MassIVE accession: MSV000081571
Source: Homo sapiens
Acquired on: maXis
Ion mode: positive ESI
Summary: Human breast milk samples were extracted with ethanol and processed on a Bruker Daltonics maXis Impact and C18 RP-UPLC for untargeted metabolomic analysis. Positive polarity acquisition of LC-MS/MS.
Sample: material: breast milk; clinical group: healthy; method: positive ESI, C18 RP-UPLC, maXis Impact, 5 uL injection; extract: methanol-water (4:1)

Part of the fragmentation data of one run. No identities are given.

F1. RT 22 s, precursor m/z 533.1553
Product m/z  Rel. Int.
97.0290      3
152.0252     3
161.0285     3
176.0316     2
182.0338     20
191.0399     29
200.0444     24
209.0484     2
242.0566     4
243.0150     2
251.0645     3
254.0577     2
261.0283     8
263.0621     16
272.0644     34
279.0388     9
281.0710     26
321.0484     15
323.0781     3
332.0840     3
344.0849     11
353.0919     46
354.0921     4
362.0964     100
363.0673     3
363.0998     6
364.0863     2
381.0724     4

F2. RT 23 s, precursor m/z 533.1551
Product m/z  Rel. Int.
97.0285      3
127.0384     4
170.0313     3
173.0309     3
182.0328     23
191.0388     50
192.0425     3
200.0439     35
209.0493     4
227.0499     3
242.0547     5
251.0625     6
254.0589     4
261.0282     10
263.0596     27
272.0659     42
279.0360     15
281.0708     24
321.0489     17
322.0515     3
332.0855     4
344.0838     12
353.0911     51
354.0880     5
362.0968     100
363.1011     7
364.0929     3
381.0735     3

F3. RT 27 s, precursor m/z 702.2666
Product m/z  Rel. Int.
91.0382      2
127.0377     2
145.0500     13
146.0534     2
163.0605     43
164.0629     2
181.0701     2
191.0386     2
200.0426     1
263.0596     3
272.0648     8
281.0713     5
321.0523     1
325.1122     17
326.1152     3
343.1238     4
344.0855     3
353.0903     14
362.0967     100
363.0978     7
364.0928     3
365.1045     23
435.1259     1
533.1533     1

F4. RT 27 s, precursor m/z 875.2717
Product m/z  Rel. Int.
281.0700     2
353.0958     3
362.0974     100
363.0978     8
364.0915     1
533.1531     11
533.6565     4

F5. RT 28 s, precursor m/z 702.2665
Product m/z  Rel. Int.
85.0307      1
91.0400      2
97.0295      1
127.0403     4
145.0499     15
163.0599     42
164.0638     4
191.0381     3
200.0453     3
263.0575     3
272.0649     10
281.0704     5
321.0505     2
325.1135     18
326.1141     2
332.0869     1
343.1241     6
344.0880     3
353.0916     21
354.0912     1
360.1505     1
362.0968     100
363.0995     9
365.1067     28
511.1602     1

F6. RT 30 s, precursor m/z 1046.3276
Product m/z  Rel. Int.
163.0618     4
164.0623     1
272.0660     2
325.1150     7
326.1165     1
343.1263     3
353.0921     1
360.1482     2
362.0968     100
363.0982     9
364.0880     1
365.1060     29
366.1066     3
533.1564     34
533.6544     21
534.1555     3
534.6585     2
587.1710     1

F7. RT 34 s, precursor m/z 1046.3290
Product m/z  Rel. Int.
163.0604     4
272.0685     1
325.1116     11
343.1238     5
349.0773     1
353.0944     2
360.1419     1
362.0970     100
363.0984     10
364.1033     2
365.1082     32
533.1552     42
533.6578     16
534.1506     9
534.6555     3
535.6618     2
704.2077     3
704.7278     2
707.2239     2

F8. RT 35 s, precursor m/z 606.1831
Product m/z  Rel. Int.
191.0382     11
200.0413     7
200.0667     8
209.0532     7
224.0032     6
225.0309     7
261.0249     7
263.0746     9
264.0672     20
267.0327     5
272.0655     15
279.0412     6
280.0783     6
281.0668     6
302.0866     8
321.0490     6
345.7564     6
353.0916     52
362.0971     100
363.0960     21
365.1012     17
397.0509     6
435.1243     25
436.1231     14
436.1578     6
485.1374     6
510.6557     5
513.1489     6

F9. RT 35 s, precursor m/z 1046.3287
Product m/z  Rel. Int.
145.0524     2
163.0632     8
181.0691     2
258.1114     1
325.1102     8
326.1139     2
343.1211     14
360.1471     4
361.3134     1
362.0969     100
362.2703     2
363.0978     8
364.0949     2
365.1065     28
366.1092     4
456.1571     1
511.1276     1
527.1445     1
533.1569     41
533.6564     19
534.1135     1
534.1559     5
535.1538     2
535.6584     2
565.1161     1
704.2159     3
705.7209     1
948.3453     1

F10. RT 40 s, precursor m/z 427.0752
Product m/z  Rel. Int.
81.0692      6
98.9751      10
124.9980     6
143.0035     6
143.0433     5
158.9980     6
161.0160     13
170.9962     33
185.0159     9
189.0079     5
189.0253     7
195.0191     8
201.0039     7
203.0196     9
214.0212     6
219.0185     13
236.0460     7
237.0303     17
238.0381     5
242.1247     6
257.0484     6
257.1073     6
261.0262     71
272.0622     6
279.0370     100
297.0497     5
307.0311     7
321.0508     8

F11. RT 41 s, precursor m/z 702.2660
Product m/z  Rel. Int.
85.0331      1
91.0388      1
127.0371     3
130.1032     2
145.0500     9
163.0600     41
164.0651     5
182.0370     2
191.0365     2
200.0406     3
204.0862     2
209.0472     1
272.0655     11
281.0702     6
307.1093     2
321.0547     2
325.1131     14
326.1185     3
343.1186     2
344.0822     4
353.0934     14
354.0932     2
357.2118     4
358.2162     3
362.0972     100
363.0977     3
365.1049     20
502.5977     2

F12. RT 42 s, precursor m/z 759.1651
Product m/z  Rel. Int.
170.9997     6
261.0300     42
262.0356     9
279.0390     50
280.0434     15
291.0432     7
310.0122     6
315.0320     6
321.0498     57
322.0527     9
356.0055     7
381.0650     6
386.0630     6
393.0715     15
398.0483     6
417.0492     41
418.1602     6
419.0528     12
435.0572     46
436.0516     14
437.0623     11
483.1008     100
484.1017     14
543.1118     8
603.1503     41
603.2315     7
604.1480     13
605.1421     7

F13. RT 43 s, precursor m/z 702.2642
Product m/z  Rel. Int.
91.0403      3
115.0387     2
127.0369     3
145.0495     12
163.0605     24
181.0731     2
196.0178     1
198.0067     2
200.0409     3
202.0364     1
242.0520     2
261.0289     3
263.0614     3
272.0674     8
281.0719     12
304.9524     1
325.1087     9
332.0834     2
343.1251     3
344.0863     5
353.0893     15
357.2120     1
362.0972     100
363.0985     7
365.1049     31
366.1135     2
372.9835     2
435.1317     2

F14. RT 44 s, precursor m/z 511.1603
Product m/z  Rel. Int.
138.0560     6
170.9932     8
177.0063     5
177.0418     6
182.0485     5
191.0406     9
209.0473     5
210.9706     8
240.0240     8
261.0261     28
262.0338     4
272.0588     10
278.0013     4
279.0359     39
279.0757     5
280.0442     7
299.0756     6
321.0493     16
344.9790     7
347.1166     5
365.1040     51
366.1066     4
417.0677     4
436.0548     4
511.1630     100

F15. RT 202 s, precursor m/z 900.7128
Product m/z  Rel. Int.
110.0725     25
116.0711     45
129.1015     38
183.1530     34
185.0888     22
187.1042     16
197.1634     23
211.1412     17
240.1349     71
257.1253     20
298.1797     42
313.1507     24
327.1682     22
343.2274     21
353.2202     27
354.2254     23
370.1693     35
371.2268     100
372.2334     21
441.2081     27
442.2112     16
556.2717     23
668.3965     20
871.6868     26
872.1762     17
882.4307     23
883.4319     16
900.7138     55

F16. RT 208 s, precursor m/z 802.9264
Product m/z  Rel. Int.
115.0889     6
183.1485     7
198.1243     15
199.1222     4
211.1403     5
226.1194     48
230.1171     9
232.0987     4
310.1460     4
322.1800     6
327.1677     13
328.1502     12
339.2112     4
345.1755     100
346.1754     9
347.1850     4
377.2237     4
378.2235     4
436.2545     4
470.2390     7
471.2578     5
564.3134     4
581.2773     8
598.3027     6
697.3747     7
709.3337     6
726.3636     9
780.4269     4

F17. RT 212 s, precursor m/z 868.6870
Product m/z  Rel. Int.
110.0757     9
116.0708     31
181.0977     9
183.1494     41
185.0900     12
211.1419     51
215.1386     100
216.1433     11
243.1358     18
257.1293     10
280.1687     8
295.1447     10
298.1750     43
299.1767     15
309.1539     12
313.1567     10
327.1616     9
370.1749     20
371.1721     8
441.2092     19
556.2708     19
761.1224     8
778.8937     14
779.1354     14
779.6513     8
807.6725     9
807.8999     17
808.1504     25

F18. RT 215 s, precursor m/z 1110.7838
Product m/z  Rel. Int.
133.9824     6
182.0450     6
189.1213     10
197.1250     8
204.0909     6
211.1425     7
241.0493     7
286.1772     100
286.2220     7
287.1770     20
348.1546     8
407.1642     6
466.2513     5
477.2078     7
702.4017     6
774.6832     6
775.0490     5
783.0602     6
939.1761     6
939.6581     7
956.1966     6
968.8812     6
974.5108     6
982.1080     7
982.1980     6
1014.5668    6
1076.8846    8
1105.6985    6

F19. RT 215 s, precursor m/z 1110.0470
Product m/z  Rel. Int.
86.0949      7
138.0547     15
183.1490     17
186.0715     6
189.1191     13
191.1161     11
204.0819     13
211.1448     37
212.1494     8
286.1751     100
287.1775     32
366.1383     8
406.2059     6
426.4136     8
512.1798     7
792.9369     7
961.4448     6
962.4488     7
973.4755     7
981.2154     8
983.4753     6
1015.2489    7
1023.4697    7
1039.0061    7
1039.2833    9
1039.4973    7
1091.0310    7
1110.0535    8

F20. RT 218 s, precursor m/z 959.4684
Product m/z  Rel. Int.
84.0447      1
143.1165     2
171.1139     2
183.1494     23
184.1513     3
189.1247     7
211.1444     22
212.1455     3
286.1758     100
287.1793     14
288.1792     3
302.1711     1
385.2405     4
386.2453     1
673.3198     1
686.4125     2
729.3470     1
734.8222     1
787.8539     2
830.3751     2
858.3967     4
858.6573     2
858.8967     4
859.1627     2
859.4029     3
863.1519     1
888.4249     2

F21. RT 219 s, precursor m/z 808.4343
Product m/z  Rel. Int.
169.1357     41
183.1517     38
197.1287     40
211.1423     31
212.1028     34
230.1131     34
252.1077     32
280.1674     48
282.1813     40
298.1777     40
332.1773     36
379.1760     25
413.7233     28
448.2287     29
450.2129     31
467.2333     24
470.2678     30
476.2340     61
519.2711     29
550.2794     24
572.3300     32
572.8387     28
578.2729     39
640.3271     25
658.3672     25
691.3519     100
692.3599     51
729.4050     58

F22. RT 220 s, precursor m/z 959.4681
Product m/z  Rel. Int.
86.1004      3
171.1118     2
183.1484     18
187.1435     2
189.1263     7
197.1290     2
201.1225     2
211.1429     26
212.1490     4
284.1577     2
286.1765     100
287.1773     15
385.2467     5
386.2500     2
401.2386     2
632.3321     2
729.3549     2
858.3954     7
858.8862     3
859.4012     2
863.4067     2
887.6868     2
955.4822     2

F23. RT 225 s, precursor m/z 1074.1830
Product m/z  Rel. Int.
133.0605     2
138.0591     2
183.1487     22
189.1204     4
204.0840     3
211.1441     22
212.1448     3
244.0878     3
286.1755     100
287.1799     10
288.1809     5
315.1230     3
385.2466     7
386.2449     3
500.3055     2
774.6614     3
774.9861     2
845.7192     2
846.3654     2
902.3981     4
940.4454     4
940.7784     2
978.7894     2
979.1293     7
979.4714     2
979.7977     2
980.1444     3
1074.1802    2

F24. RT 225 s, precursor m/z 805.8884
Product m/z  Rel. Int.
86.1096      8
88.0407      7
169.1346     7
183.1503     29
211.1461     38
226.0835     9
244.0931     11
286.1779     100
287.1750     21
342.1452     7
345.1740     10
370.1685     7
399.6904     8
430.1655     8
437.1472     7
513.7698     8
537.2982     7
579.2776     9
601.8358     7
640.7715     7
651.8113     6
653.6183     8
668.3208     8
716.3558     7
729.4069     6
738.9189     7
774.6913     8
788.3323     7

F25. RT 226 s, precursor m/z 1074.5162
Product m/z  Rel. Int.
138.0542     25
168.0648     11
183.1482     29
186.0767     36
189.1208     7
204.0847     35
211.1427     43
212.1531     15
233.0852     6
243.1123     7
274.0910     35
286.1774     100
287.1791     25
292.1009     11
366.1365     38
367.1451     17
385.2476     17
401.2345     9
485.2637     7
812.6974     10
844.0793     6
846.0467     8
846.3881     6
907.7397     6
940.0938     8
940.4261     10
979.4692     9
995.9143     8

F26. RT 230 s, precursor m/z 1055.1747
Product m/z  Rel. Int.
183.1451     6
204.0833     10
208.0670     5
229.1545     100
230.1584     14
244.0898     5
244.1254     7
328.2270     5
469.5485     7
562.4937     5
600.6013     5
614.3801     5
701.8271     5
717.3220     6
775.3528     6
797.4880     7
846.0510     8
858.9658     5
868.7172     7
902.7303     7
903.8639     5
939.7499     7
940.1040     14
940.4113     7
943.4517     5
979.4427     8
986.0620     7
1018.2137    5

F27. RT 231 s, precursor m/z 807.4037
Product m/z  Rel. Int.
159.1120     15
160.1178     5
183.1498     16
185.1597     5
187.1097     15
189.1221     7
198.1218     6
203.0642     6
204.0993     5
211.1465     26
217.0817     7
226.1212     6
254.1553     5
284.1584     9
286.1764     100
287.1748     8
333.0591     5
340.1866     5
383.2265     7
435.2332     6
540.9194     5
567.3235     5
596.3464     5
612.3556     5
622.0349     5
673.3167     8
699.3537     6
734.9238     5

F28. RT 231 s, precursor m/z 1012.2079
Product m/z  Rel. Int.
169.1339     27
197.1266     24
243.1089     78
280.1641     33
298.1724     22
316.1885     23
355.1288     22
372.1533     100
408.2233     23
426.2332     53
468.2062     21
485.2338     48
522.8004     33
523.2979     23
567.2910     24
598.3170     40
644.8422     24
645.3416     24
729.4030     35
730.4037     21
735.4083     53
735.9059     60
763.4128     58
782.9050     41
783.4103     26
825.4465     22
834.4489     28
987.0112     24

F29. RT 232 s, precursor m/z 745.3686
Product m/z  Rel. Int.
143.0801     7
175.0739     11
183.1480     61
185.0550     8
189.1234     12
203.0672     8
211.1419     39
212.1455     7
227.0686     7
228.1688     10
242.0796     23
258.1138     10
286.1754     100
287.1738     17
310.1098     9
321.0538     8
386.1829     7
387.3360     7
436.9857     7
442.1619     7
509.1639     8
563.2009     8
594.7816     8
656.2364     8
669.7863     9
679.6046     10
725.6618     7
728.4073     9

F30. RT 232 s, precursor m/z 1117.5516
Product m/z  Rel. Int.
183.1532     6
186.0752     4
197.1264     6
204.0850     4
211.1432     14
286.1748     100
287.1808     17
288.1567     4
333.0642     11
366.1319     7
385.2489     12
401.2411     9
709.7816     4
774.8390     5
823.2934     5
850.8776     8
859.3767     8
893.2195     5
916.4403     7
916.9278     6
924.9349     5
945.8990     5
965.9603     4
974.4488     17
974.9668     11
975.4662     8
1069.8025    6
1117.5627    17

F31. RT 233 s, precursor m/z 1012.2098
Product m/z  Rel. Int.
132.0751     28
136.0745     36
169.1308     31
243.1100     66
252.1076     49
280.1649     54
298.1732     34
355.1222     30
372.1529     100
426.2349     55
468.2055     33
485.2334     79
522.7910     52
523.2990     40
598.3206     39
687.8802     30
701.3723     47
701.8720     28
729.4058     30
735.4025     80
735.9123     28
763.4125     68
764.4061     38
782.9081     61
783.4050     49
834.4487     29
995.5061     35
1012.2018    32

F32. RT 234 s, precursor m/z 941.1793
Product m/z  Rel. Int.
136.0768     16
169.0975     80
169.1321     24
186.0749     14
198.1227     20
200.1040     55
226.1162     75
240.1759     23
268.1650     100
270.1851     15
310.2085     20
339.2401     24
340.1902     18
367.2336     61
368.1893     25
368.2338     16
409.2767     16
467.2570     40
468.2599     15
480.3127     36
481.3169     23
565.2916     17
566.3273     40
679.4181     30
680.4197     17
874.4710     15
874.8100     21
875.1423     32

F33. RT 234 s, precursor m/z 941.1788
Product m/z  Rel. Int.
169.0965     31
183.0747     14
185.1684     11
197.1293     20
198.1206     18
200.1020     46
201.1078     12
211.1437     17
213.1556     11
226.1177     43
268.1643     100
269.1646     26
310.2095     18
367.2352     36
368.1903     19
368.2316     27
381.2486     19
409.2810     13
422.2382     12
467.2574     27
480.3216     50
566.3318     40
679.4086     22
680.4065     12
740.4265     15
874.8070     32
875.1292     15
875.4859     24

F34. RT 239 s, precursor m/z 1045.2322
Product m/z  Rel. Int.
136.0751     34
169.1340     37
197.1289     53
226.0810     28
230.1127     24
243.1088     85
280.1645     43
298.1752     42
372.1502     100
415.2525     35
426.2336     62
448.2299     30
485.2360     58
572.3274     60
572.8268     30
598.3216     45
644.8324     39
645.3358     25
666.3561     30
701.3757     30
729.4031     44
782.9030     48
783.4123     31
784.9448     50
785.4387     36
825.4428     25
862.4794     72
863.4758     24

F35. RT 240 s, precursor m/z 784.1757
Product m/z  Rel. Int.
110.0742     30
132.0785     22
136.0742     46
155.0921     21
169.1340     63
183.1486     88
205.1189     76
211.1412     42
226.0821     35
230.1131     32
243.1085     83
252.1076     36
280.1656     81
282.1848     32
298.1738     26
355.1258     28
365.2054     48
372.1516     100
426.2307     30
448.2304     26
464.2167     27
485.2366     53
572.3318     27
598.3171     36
615.3640     21
687.3810     42
701.3788     27
729.4016     61

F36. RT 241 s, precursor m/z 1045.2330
Product m/z  Rel. Int.
132.0785     36
169.1326     30
197.1282     30
226.0839     27
243.1095     100
252.1068     31
280.1678     33
298.1756     23
355.1256     22
372.1504     98
408.2238     25
415.2581     27
426.2352     32
485.2329     46
572.3269     39
572.8374     32
598.3152     26
644.8333     39
687.3767     25
687.8806     25
701.3709     33
729.4156     29
782.9094     23
784.9472     25
785.4501     26
825.4424     22
862.4742     43
863.4821     31

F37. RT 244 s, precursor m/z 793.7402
Product m/z  Rel. Int.
169.0958     14
183.1506     29
185.0930     13
197.1287     10
203.0644     12
209.0918     10
211.1445     15
213.0877     100
214.0918     18
230.1169     14
231.0612     13
284.1244     42
308.1581     11
328.1172     12
339.2065     33
340.2081     11
443.1411     24
514.1794     40
616.6716     12
622.3482     16
622.6849     15
623.0172     15
716.7245     29
717.0538     38
717.3904     12
763.9291     63
764.4252     54
764.9313     38

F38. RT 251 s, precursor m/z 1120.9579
Product m/z  Rel. Int.
169.1346     66
197.1294     57
199.1797     88
227.1775     100
230.1147     61
243.1075     82
280.1653     56
341.2148     44
372.1511     87
408.2228     43
426.2402     60
448.2295     53
485.2350     62
572.3262     68
581.2861     58
598.3203     77
599.3249     47
666.3630     50
711.3950     42
729.4014     58
784.9443     43
785.4406     79
862.4769     86
863.4772     52
895.9876     54
896.4940     50
933.5098     45
1109.0955    44

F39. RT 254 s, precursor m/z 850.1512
Product m/z  Rel. Int.
115.0886     8
116.0727     10
183.1501     9
198.1221     17
211.1447     8
212.1367     7
226.1203     39
227.1036     14
295.1797     8
309.1584     11
323.1690     33
324.1718     11
341.1796     9
355.2295     14
391.2328     7
436.2552     10
438.2353     100
439.2362     25
511.2896     17
598.3119     10
624.3737     25
625.3829     11
687.3904     8
696.4128     9
697.3720     17
721.4251     9
722.4367     9
834.5003     7

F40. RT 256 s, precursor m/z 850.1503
Product m/z  Rel. Int.
84.0427      12
183.1479     21
195.1097     11
198.1210     16
199.1806     10
211.1458     13
212.1403     9
226.1209     77
227.1013     8
228.1110     12
240.1000     9
257.1207     9
295.1756     9
305.1715     9
309.1552     9
323.1717     22
327.1658     9
328.1734     13
341.1779     18
436.2556     20
438.2350     100
439.2366     29
440.2549     11
470.2388     16
511.2885     15
624.3758     14
696.4142     13
697.3997     8

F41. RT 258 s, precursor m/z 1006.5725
Product m/z  Rel. Int.
93.0626      7
117.1021     6
130.0635     6
138.0540     6
185.1698     7
211.1414     9
233.1275     8
244.1312     100
244.1995     7
245.1338     12
275.0985     7
317.1900     6
323.1692     11
326.1832     13
354.1799     12
504.2384     37
505.2623     12
533.3264     6
589.2943     6
735.7609     7
778.1196     7
838.8806     6
871.2307     6
880.7711     7
889.4814     6
903.4860     7
918.0139     6
946.4203     6

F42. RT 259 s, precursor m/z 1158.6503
Product m/z  Rel. Int.
199.1810     82
227.1756     100
243.1081     35
340.2587     38
426.2325     34
448.2266     27
454.3031     42
464.2232     25
470.2728     28
572.3301     28
729.4037     28
784.9380     49
785.4447     31
785.9487     23
824.4975     24
862.4776     53
863.4856     30
866.4725     24
866.9689     28
871.4968     24
937.5749     23
952.5371     26
953.0415     26
954.0446     24
1143.6471    90
1144.6494    67
1145.6680    38
1158.6451    56

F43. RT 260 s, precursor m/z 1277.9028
Product m/z  Rel. Int.
126.0547     15
138.0560     38
168.0663     45
169.1317     13
186.0767     46
196.0622     10
204.0875     89
205.0904     15
256.0882     8
274.0947     43
275.0928     11
292.0992     33
325.1853     13
366.1385     100
367.1470     8
396.2228     15
407.1612     8
408.1663     8
438.2358     26
509.3085     7
512.1965     28
622.3981     15
658.2365     8
701.4769     8
707.4193     10
751.4233     7
763.3940     9
1155.1636    9

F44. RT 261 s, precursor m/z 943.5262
Product m/z  Rel. Int.
136.0746     28
169.1326     50
183.1473     39
197.1291     34
205.1182     45
211.1438     36
228.1327     72
230.1140     27
252.1079     21
280.1653     48
282.1762     23
298.1779     27
299.1713     100
315.1967     20
365.2034     25
412.2534     44
415.2535     22
426.2321     34
426.2736     31
456.2774     23
525.3354     35
572.3290     37
572.8289     30
638.4158     20
666.3660     22
729.4028     45
862.4782     55
863.4847     26

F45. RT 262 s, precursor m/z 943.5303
Product m/z  Rel. Int.
110.0708     16
136.0753     33
183.1469     28
197.1269     26
205.1181     34
211.1060     17
211.1486     34
228.1353     66
230.1145     22
252.1104     24
261.1237     18
280.1679     48
282.1813     39
298.1779     23
299.1718     100
300.1760     16
313.1865     18
365.2103     28
412.2550     35
426.2310     24
519.2638     21
525.3397     29
572.3252     29
572.8307     30
691.3542     17
729.4042     27
862.4716     33
933.5195     16

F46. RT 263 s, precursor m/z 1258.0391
Product m/z  Rel. Int.
168.0661     25
185.1309     18
197.1317     17
204.0867     44
205.0932     13
211.1072     16
228.1360     50
298.2112     13
299.1710     100
300.1718     21
313.1877     14
366.1404     23
412.2559     59
415.2546     16
426.2615     12
497.3443     17
525.3420     68
638.4216     41
785.4485     21
862.4748     36
863.4747     15
866.4683     16
933.5027     13
1143.6405    16
1144.6460    16
1155.1306    14
1190.0056    13
1258.0364    46

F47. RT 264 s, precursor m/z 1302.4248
Product m/z  Rel. Int.
126.0576     15
138.0545     32
144.0667     6
168.0654     55
178.0501     4
186.0779     24
187.0755     6
197.1313     5
204.0870     100
205.0888     9
256.0849     4
274.0931     36
292.1035     14
325.1882     12
350.1415     4
366.1398     78
367.1388     23
396.2256     12
509.3013     6
512.1981     14
513.2019     6
569.2177     6
580.3441     5
622.3851     4
657.2584     4
658.2313     5
679.4034     8
862.4838     5

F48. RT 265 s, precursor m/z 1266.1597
Product m/z  Rel. Int.
138.0544     36
139.0578     5
144.0693     4
167.0338     4
168.0673     37
169.0675     4
169.1351     7
186.0741     24
197.0531     5
197.1244     4
202.1137     4
204.0853     58
205.0918     11
226.1207     4
233.1272     4
274.0930     23
292.1030     5
293.1005     4
325.1920     9
366.1413     100
367.1428     10
396.2164     5
407.1686     4
622.3945     7
657.2291     7
667.3572     4
679.4272     4
905.5746     5

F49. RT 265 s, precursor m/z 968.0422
Product m/z  Rel. Int.
136.0755     42
169.1315     57
183.1498     38
197.1289     100
211.1437     44
226.1204     29
230.1146     40
252.1080     43
261.1263     25
280.1640     76
282.1810     44
298.1758     30
316.1869     27
325.1865     49
408.2239     25
426.2336     44
448.2276     44
470.7701     28
509.3066     25
522.7988     40
523.2891     34
567.2925     31
603.3459     33
608.3732     32
660.3890     26
721.4568     31
729.3982     38
763.4110     40

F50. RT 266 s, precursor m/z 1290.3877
Product m/z  Rel. Int.
138.0552     39
168.0667     30
169.1314     13
197.1258     22
204.0859     54
205.0895     21
274.0914     27
296.1959     30
313.1933     16
316.1871     15
325.1852     13
366.1418     35
367.1400     17
396.2165     16
424.2551     13
462.2419     13
495.2912     18
509.3132     19
567.2852     14
608.3719     31
609.3851     13
622.3975     12
691.3552     20
721.4576     21
735.4539     13
763.4091     29
764.4140     15
1290.3848    100

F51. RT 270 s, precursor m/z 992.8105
Product m/z  Rel. Int.
136.0755     45
169.1343     100
183.1492     56
197.1282     90
205.1185     83
211.1443     55
230.1146     55
252.1106     36
280.1648     64
282.1811     45
298.1761     58
325.1888     67
396.2246     60
408.2252     32
413.7307     34
426.2336     82
448.2329     49
495.2896     39
509.3052     40
572.3253     65
572.8301     35
603.3492     49
603.8463     34
615.3593     32
721.4585     49
729.4035     51
862.4781     65
863.4737     40
